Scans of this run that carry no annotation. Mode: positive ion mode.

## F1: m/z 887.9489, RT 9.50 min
574.494 36
575.503 52
576.509 97
577.515 25
578.516 29
590.485 35
602.524 34
614.485 47
852.716 53
870.727 100

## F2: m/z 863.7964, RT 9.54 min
88.114 37
116.144 25
550.489 31
576.508 25
589.489 23
590.482 72
602.525 26
603.530 50
604.538 44
846.724 100

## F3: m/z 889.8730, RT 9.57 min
116.144 19
575.503 20
576.506 34
577.520 42
578.523 68
590.490 35
615.500 26
616.502 58
854.729 45
872.740 100

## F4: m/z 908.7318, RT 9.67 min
577.522 29
591.534 100
593.543 8
601.518 8
603.538 43
613.487 10
617.556 29
873.787 26
891.712 74
891.796 23

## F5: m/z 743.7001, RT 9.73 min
468.415 64
469.418 100
470.420 79
497.447 59
498.449 53
524.478 41
525.478 81
526.483 83
553.513 36
554.515 35

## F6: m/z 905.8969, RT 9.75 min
577.530 41
590.526 51
592.535 40
606.511 76
618.518 66
631.563 46
870.724 39
887.787 48
888.762 100
905.902 64

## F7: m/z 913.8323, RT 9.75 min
88.114 10
601.516 52
602.521 100
603.533 25
604.535 49
613.477 5
614.482 6
616.504 4
878.727 6
896.739 47

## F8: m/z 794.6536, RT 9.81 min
494.428 35
495.436 55
496.444 69
497.447 60
520.445 62
521.448 100
548.474 42
549.478 53
576.506 37
577.511 96

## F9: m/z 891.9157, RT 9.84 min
88.114 53
116.144 22
576.508 16
577.516 40
578.519 81
591.495 21
592.500 50
617.513 46
618.518 100
874.754 96

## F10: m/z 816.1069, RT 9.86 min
516.510 100
519.448 25

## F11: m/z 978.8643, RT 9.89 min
102.130 100
116.145 78
575.513 27
577.509 34
599.502 14
603.549 17
851.690 16
943.808 27
943.867 17
960.793 17

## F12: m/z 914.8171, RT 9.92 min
88.114 21
601.519 3
603.535 56
615.500 4
879.748 1
897.753 12
914.808 100

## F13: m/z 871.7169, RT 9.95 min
572.477 32
573.488 72
574.491 97
575.503 57
576.506 81
597.488 46
598.492 78
599.504 36
600.506 66
854.731 100

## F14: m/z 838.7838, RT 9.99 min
88.114 22
496.434 2
521.445 2
522.465 5
550.499 2
551.501 6
565.491 3
579.537 6
607.589 3
838.781 100

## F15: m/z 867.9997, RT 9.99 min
88.114 100
89.118 25
116.144 16
117.151 3
550.497 6
572.585 8
580.533 8
587.498 6
599.521 17
606.543 4

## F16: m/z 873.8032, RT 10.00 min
573.482 16
574.491 36
575.499 72
576.504 94
577.509 47
578.518 32
598.493 19
599.496 49
600.502 67
856.741 100

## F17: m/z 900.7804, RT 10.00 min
599.503 6
600.505 10
601.508 15
602.517 18
603.521 16
604.530 6
605.535 4
865.747 2
883.752 27
900.784 100

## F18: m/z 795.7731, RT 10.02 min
495.442 32
496.445 51
521.457 56
522.461 100
523.473 22
524.476 42
549.488 31
550.492 69
577.520 18
578.523 52

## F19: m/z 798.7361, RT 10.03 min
499.464 10
523.461 18
524.465 27
525.469 14
550.484 8
551.490 11
552.504 20
553.512 7
578.528 7
798.733 100

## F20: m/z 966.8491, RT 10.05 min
88.114 28
966.838 100

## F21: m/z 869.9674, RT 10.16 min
88.115 29
572.591 100
575.500 75
855.730 31

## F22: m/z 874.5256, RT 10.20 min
574.491 40
575.500 69
576.506 100
577.512 82
578.522 34
599.503 29
600.507 85
601.511 73
856.741 24
857.748 57

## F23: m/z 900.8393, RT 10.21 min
599.502 27
600.506 76
601.511 100
602.521 84
603.525 95
604.538 22
605.541 24
627.527 11
865.754 10
883.764 89

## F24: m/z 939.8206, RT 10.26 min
59.060 1
59.068 2
640.527 5
854.714 23
854.745 13
879.753 11
939.818 100

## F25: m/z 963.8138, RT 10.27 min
132.143 26
549.482 25
903.694 100
904.706 16
963.821 81

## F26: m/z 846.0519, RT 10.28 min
523.469 29
523.494 32
547.470 5
548.473 20
549.492 100
551.488 10
574.495 29
574.524 10
577.523 61

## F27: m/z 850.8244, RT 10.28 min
549.489 25
550.493 68
551.497 72
552.509 25
553.512 26
575.505 26
576.509 84
577.512 100
578.524 39
579.528 45

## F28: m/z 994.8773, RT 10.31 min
88.113 20
977.679 7
994.875 100

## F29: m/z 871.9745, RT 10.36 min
574.484 29
574.506 100
574.596 60
575.512 86
576.509 36
589.530 63
597.487 42
598.502 65
600.514 90
601.506 64

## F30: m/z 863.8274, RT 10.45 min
563.503 55
564.507 100
566.523 33
575.504 21
576.507 41
577.519 23
578.523 45
589.519 38
590.522 84
604.538 37

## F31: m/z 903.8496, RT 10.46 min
578.518 5
601.511 16
602.521 36
603.529 76
604.535 100
605.541 32
606.546 27
629.543 6
630.547 7
886.787 27

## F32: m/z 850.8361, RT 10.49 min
239.238 3
265.254 2
549.489 17
551.502 67
577.517 100
579.533 6
605.551 10
833.759 3

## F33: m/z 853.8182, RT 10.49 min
550.491 4
551.500 13
552.504 29
553.510 42
554.513 32
577.517 12
578.522 50
579.525 100
580.528 79
607.560 3

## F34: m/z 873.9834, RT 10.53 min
574.492 33
575.507 87
576.508 100
599.501 58
600.504 70
600.531 30
601.539 15
602.508 36
602.532 30
856.746 45

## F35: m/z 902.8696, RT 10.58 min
263.237 3
265.253 5
339.290 4
575.503 10
577.519 7
601.516 51
603.532 100
605.546 47
629.549 16
885.789 25

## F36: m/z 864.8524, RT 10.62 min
549.488 4
551.505 8
563.505 36
565.519 88
577.520 84
579.535 10
591.535 100
593.550 4
605.552 22
619.567 3

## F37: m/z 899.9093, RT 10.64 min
577.520 7
599.503 36
600.508 73
601.519 55
602.523 100
603.538 14
604.540 13
617.553 12
626.525 7
882.763 45

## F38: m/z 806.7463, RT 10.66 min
240.264 2
264.270 5
521.456 7
523.463 6
535.487 5
547.455 2
547.476 3
549.490 100
551.514 2

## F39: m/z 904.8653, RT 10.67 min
577.519 29
601.516 4
602.524 12
603.533 62
604.538 43
605.546 100
606.555 11
607.557 13
631.565 30
887.802 10

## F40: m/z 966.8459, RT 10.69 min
619.554 4
619.577 8
623.500 3
645.584 6
651.540 3
669.608 8
884.765 9
884.783 26
949.811 15
966.839 100

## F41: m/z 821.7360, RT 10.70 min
521.448 11
522.474 10
538.493 11
548.472 10
550.494 27
563.499 16
564.518 16
576.508 20
578.532 11
821.742 100

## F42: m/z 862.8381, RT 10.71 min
562.527 41
563.521 100
564.543 74
565.544 67
577.515 60
578.524 88
579.533 41
580.538 64
589.541 75
606.553 87

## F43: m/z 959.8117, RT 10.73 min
89.118 2
959.811 100

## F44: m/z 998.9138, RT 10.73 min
88.115 10
116.146 2
333.282 15
742.712 22
981.828 51
981.859 6
998.907 100

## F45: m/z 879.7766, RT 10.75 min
550.491 3
552.506 3
577.518 60
578.521 93
579.533 50
580.536 80
605.549 57
606.552 100
608.569 3
862.792 3

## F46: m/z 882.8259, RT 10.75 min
578.519 6
579.526 12
580.529 19
581.535 20
582.543 14
583.546 8
607.559 10
608.561 18
609.561 12
882.827 100

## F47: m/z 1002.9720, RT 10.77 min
88.114 26
89.116 4
116.144 100

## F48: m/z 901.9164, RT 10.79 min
600.506 4
601.518 50
602.521 100
603.534 26
604.536 55
628.541 3
884.777 18

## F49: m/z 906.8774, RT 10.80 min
577.515 14
603.535 27
604.538 77
605.543 96
606.553 95
607.556 100
608.571 15
609.573 16
632.570 14
633.575 21

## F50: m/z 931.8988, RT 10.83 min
601.518 38
602.522 62
603.534 32
604.536 52
630.553 32
631.565 64
632.567 100
633.582 37
634.583 66
914.824 27

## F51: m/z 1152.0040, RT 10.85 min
575.505 5
597.491 5
851.715 5
852.712 14
853.729 5
854.725 21
856.751 4
878.729 13
880.747 8
1151.990 100

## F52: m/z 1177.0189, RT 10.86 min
575.504 3
597.486 7
599.501 10
601.515 9
603.530 2
855.744 4
877.724 21
879.734 48
881.758 9
1177.005 100

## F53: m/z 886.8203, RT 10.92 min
268.298 2
573.487 3
589.517 2
601.519 100
603.535 17
629.550 16
869.794 2
886.812 76

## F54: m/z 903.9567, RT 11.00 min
576.504 2
601.514 7
602.521 13
603.533 52
604.537 100
605.546 7
606.551 13
630.553 3
886.791 8

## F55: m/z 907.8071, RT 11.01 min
550.492 3
577.519 20
578.523 33
580.539 3
605.550 63
606.553 100
607.566 40
608.569 71
633.581 18
634.585 40

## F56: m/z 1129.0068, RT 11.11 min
549.489 5
573.488 18
575.504 22
577.520 17
599.504 17
601.520 13
603.538 6
829.728 11
855.745 67
1129.010 100

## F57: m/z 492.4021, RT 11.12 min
60.084 4
88.115 3
102.129 100
363.173 6
369.008 4
419.246 4

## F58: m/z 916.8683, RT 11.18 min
589.558 9
601.517 12
603.534 6
617.584 70
619.602 73
643.602 20
645.618 28
671.627 12
899.844 25
916.862 100

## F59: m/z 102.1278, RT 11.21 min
57.076 1
58.069 27
60.049 32
60.085 14
72.084 5
74.099 21
102.130 100

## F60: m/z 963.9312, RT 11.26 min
577.511 35
578.513 27
604.537 32
605.542 51
606.543 36
662.616 41
663.620 99
664.624 100
689.633 29
690.640 34

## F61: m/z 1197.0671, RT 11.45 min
599.510 1
601.516 3
603.533 6
615.537 11
617.555 3
895.772 2
897.791 17
923.807 3
1180.043 2
1197.062 100

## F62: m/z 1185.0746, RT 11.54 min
601.516 30
603.533 23
605.547 19
629.545 4
631.565 4
867.774 3
883.772 10
885.790 21
911.805 7
1185.071 100

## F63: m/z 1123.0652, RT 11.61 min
262.253 13
754.731 10
782.736 35
838.793 13
840.815 84
842.831 48
866.837 77
868.846 78
894.873 26
1123.075 100

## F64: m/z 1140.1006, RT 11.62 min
754.707 10
782.740 19
838.802 12
840.820 67
842.831 56
866.834 57
868.850 56
894.865 15
896.878 7
1123.075 100

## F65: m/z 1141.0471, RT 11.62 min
577.518 7
601.520 18
603.535 10
841.786 20
843.843 11
867.834 14
869.852 13
883.778 8
1124.075 26
1141.034 100

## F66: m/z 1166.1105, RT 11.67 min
586.592 6
612.609 10
780.726 16
808.763 20
864.823 6
866.838 58
868.847 100
892.847 37
894.869 37
1149.087 67

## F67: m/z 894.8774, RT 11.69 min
88.114 58
262.252 16
597.487 29
599.509 18
612.609 23
614.626 23
621.619 100
649.650 47
877.721 20
877.850 16

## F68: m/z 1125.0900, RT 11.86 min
264.266 5
586.595 5
756.728 10
784.752 10
840.819 12
842.829 37
844.844 6
868.850 56
870.867 19
1125.083 100

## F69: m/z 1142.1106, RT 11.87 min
586.599 7
756.721 11
784.750 9
840.814 14
842.836 61
868.848 89
870.862 22
896.876 16
1125.092 100
1142.115 26

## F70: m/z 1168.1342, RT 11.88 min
612.609 7
614.622 5
782.740 11
810.768 6
866.836 18
868.847 100
870.865 32
894.863 50
896.882 21
1151.104 85

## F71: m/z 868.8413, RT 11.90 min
262.253 5
264.268 5
571.469 5
573.485 6
580.537 10
581.543 11
586.597 4
597.486 4
612.612 6
868.838 100

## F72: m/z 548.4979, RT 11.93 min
88.116 13
107.052 25
149.062 27
167.068 23
419.352 100
475.396 12
475.422 35
531.338 21
531.472 21
548.502 26

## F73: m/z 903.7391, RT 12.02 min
601.520 6
602.523 11
603.533 56
604.537 100
605.549 7
606.550 11
630.541 2
886.798 7
903.730 14

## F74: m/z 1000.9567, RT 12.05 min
88.114 4
603.543 4
673.629 4
673.654 3
699.660 3
701.682 45
703.694 17
882.755 3
983.948 8
1000.948 100

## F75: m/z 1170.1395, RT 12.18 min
264.269 10
614.626 14
784.765 17
868.851 46
870.866 75
872.886 10
896.880 47
1153.118 100
1153.170 8
1170.148 20

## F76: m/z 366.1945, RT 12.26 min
88.114 44
201.049 20
263.017 4
279.094 100
296.908 6
314.935 3
331.953 16
366.199 32

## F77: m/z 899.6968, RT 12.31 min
578.526 4
599.502 41
600.507 77
601.518 53
602.521 100
603.533 8
604.544 9
626.520 5
864.758 5
882.765 54

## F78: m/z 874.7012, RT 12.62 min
263.238 2
575.504 100
576.509 4
577.518 70
601.520 83
603.535 16
857.760 12

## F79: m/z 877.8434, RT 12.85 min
575.503 3
576.507 6
577.519 55
578.523 100
579.528 3
580.535 4
603.534 31
604.538 66
606.551 2
860.777 5

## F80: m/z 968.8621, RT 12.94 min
88.113 10
601.538 2
825.677 3
883.764 44
908.766 4
908.786 3
910.781 11
910.807 4
924.758 2
968.861 100

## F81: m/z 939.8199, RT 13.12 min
59.064 3
617.507 1
854.725 17
857.749 4
879.740 10
881.757 32
895.729 3
939.818 100

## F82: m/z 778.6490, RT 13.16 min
116.144 11
221.047 21
237.043 5
461.291 5
473.329 35
491.349 7
713.566 5
725.621 10
743.621 100
761.633 16

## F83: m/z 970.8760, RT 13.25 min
88.113 13
621.299 3
845.549 7
863.551 3
875.606 3
885.775 3
893.634 3
905.647 4
935.676 3
970.876 100

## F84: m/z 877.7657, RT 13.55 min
575.504 4
576.506 6
577.519 57
578.523 100
579.528 3
580.537 4
603.532 34
604.539 64
860.777 4

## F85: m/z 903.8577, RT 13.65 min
601.519 6
602.523 12
603.534 52
604.538 100
605.550 6
606.553 10
630.552 2
886.793 7

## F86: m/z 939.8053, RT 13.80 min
59.064 3
617.517 1
854.730 20
857.743 3
857.772 2
879.732 6
879.768 2
881.751 26
921.501 1
939.815 100

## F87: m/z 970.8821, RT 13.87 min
88.113 12
601.517 1
621.297 2
845.543 6
875.581 2
885.786 3
905.638 3
910.772 2
935.690 3
970.874 100

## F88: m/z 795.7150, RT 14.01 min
495.439 28
496.442 48
521.455 56
522.459 100
523.480 14
524.471 38
549.490 26
550.490 69
577.517 13
578.522 44

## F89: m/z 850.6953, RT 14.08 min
549.489 7
550.492 6
551.503 48
575.503 2
576.507 8
577.519 100
578.527 3
579.531 5
605.548 3
850.702 13

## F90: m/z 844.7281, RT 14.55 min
545.460 4
547.472 18
549.483 4
571.476 4
573.490 13
599.504 9
601.521 3
827.671 2
827.708 7
844.738 100

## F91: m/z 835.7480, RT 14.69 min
536.483 7
537.470 4
538.493 4
550.498 5
561.478 4
562.492 8
564.532 5
576.508 8
715.473 10
835.753 100

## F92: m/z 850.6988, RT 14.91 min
549.486 8
550.493 5
551.504 50
576.507 7
577.519 100
578.526 3
579.528 5
605.546 4
815.660 4
850.699 11

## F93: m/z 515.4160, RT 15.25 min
88.115 13
89.004 7
115.022 5
143.015 30
161.026 2
329.214 29
413.262 4
437.216 21
455.223 62
515.418 100

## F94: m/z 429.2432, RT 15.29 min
88.115 89
102.129 27
103.128 14
264.952 33
324.925 24
341.013 100
368.859 78
368.973 13
369.007 26
369.027 13

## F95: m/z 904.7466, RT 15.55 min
577.519 7
602.525 4
603.533 52
604.537 28
605.548 100
606.553 3
607.564 4
631.566 9
887.798 3
904.747 91

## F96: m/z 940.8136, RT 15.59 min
59.063 3
88.113 1
855.696 1
855.741 22
882.757 16
940.823 100

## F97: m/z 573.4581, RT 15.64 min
59.063 100
513.236 26

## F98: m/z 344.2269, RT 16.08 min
98.985 14
152.062 4
153.068 5
174.991 11
215.025 6
251.000 11
251.048 4
327.009 27
327.078 100
327.201 4

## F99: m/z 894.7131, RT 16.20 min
575.496 2
597.501 3
599.488 1
599.516 2
829.654 2
829.674 2
834.433 1
859.720 4
877.727 3
894.708 100

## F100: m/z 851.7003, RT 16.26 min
548.351 1
549.492 1
551.505 7
552.506 10
577.521 13
578.522 24
595.463 1
800.627 2
816.657 3
851.710 100

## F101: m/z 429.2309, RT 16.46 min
88.113 56
89.116 44
102.130 37
155.967 46
324.896 100
325.010 100
341.015 68
368.955 36
368.977 36
371.154 36

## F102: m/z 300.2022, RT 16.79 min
88.114 19
89.060 11
130.938 13
133.089 9
177.113 14
180.979 24
187.000 10
188.003 11
240.014 22
283.174 100

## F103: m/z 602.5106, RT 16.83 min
88.114 45
525.214 5
537.252 4
567.308 1
602.518 100

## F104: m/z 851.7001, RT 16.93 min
549.481 1
550.491 1
551.505 6
552.507 10
577.520 11
578.524 18
606.559 1
800.635 2
816.663 3
851.711 100

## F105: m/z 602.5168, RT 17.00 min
88.113 51
212.115 8
284.982 2
525.226 7
537.247 9
537.271 1
542.310 2
567.310 2
585.400 3
602.518 100

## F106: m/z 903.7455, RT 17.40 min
601.519 5
602.520 7
603.535 32
604.539 60
605.547 4
606.552 7
623.503 2
886.788 2
886.814 2
903.743 100

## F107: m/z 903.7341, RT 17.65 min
601.523 3
602.522 6
603.535 31
604.539 54
605.539 2
605.556 2
606.552 6
623.492 3
886.782 3
903.746 100

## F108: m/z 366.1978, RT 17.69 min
88.113 37
104.992 2
201.047 15
203.051 2
223.111 4
261.994 3
263.016 4
279.094 100
314.925 5
366.200 42

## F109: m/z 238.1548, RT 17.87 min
84.084 7
136.917 13
136.926 39
137.071 17
154.100 4
238.155 100

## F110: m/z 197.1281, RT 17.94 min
56.969 7
113.037 43
113.056 9
136.921 16
137.902 10
152.926 6
155.081 69
197.128 100

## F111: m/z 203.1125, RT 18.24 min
83.000 78
101.009 84
101.953 16
125.023 14
128.957 15
143.019 22
143.055 100
161.067 16
161.965 17
203.110 21

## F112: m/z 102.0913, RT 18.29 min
58.069 7
60.048 99
60.084 16
74.100 5
102.094 100

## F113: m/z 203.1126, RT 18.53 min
60.965 6
82.998 73
101.010 86
101.989 8
102.952 27
102.970 12
143.017 18
143.056 100
161.967 48
203.112 43

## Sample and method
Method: positive ion mode
Run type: pooled QC
Data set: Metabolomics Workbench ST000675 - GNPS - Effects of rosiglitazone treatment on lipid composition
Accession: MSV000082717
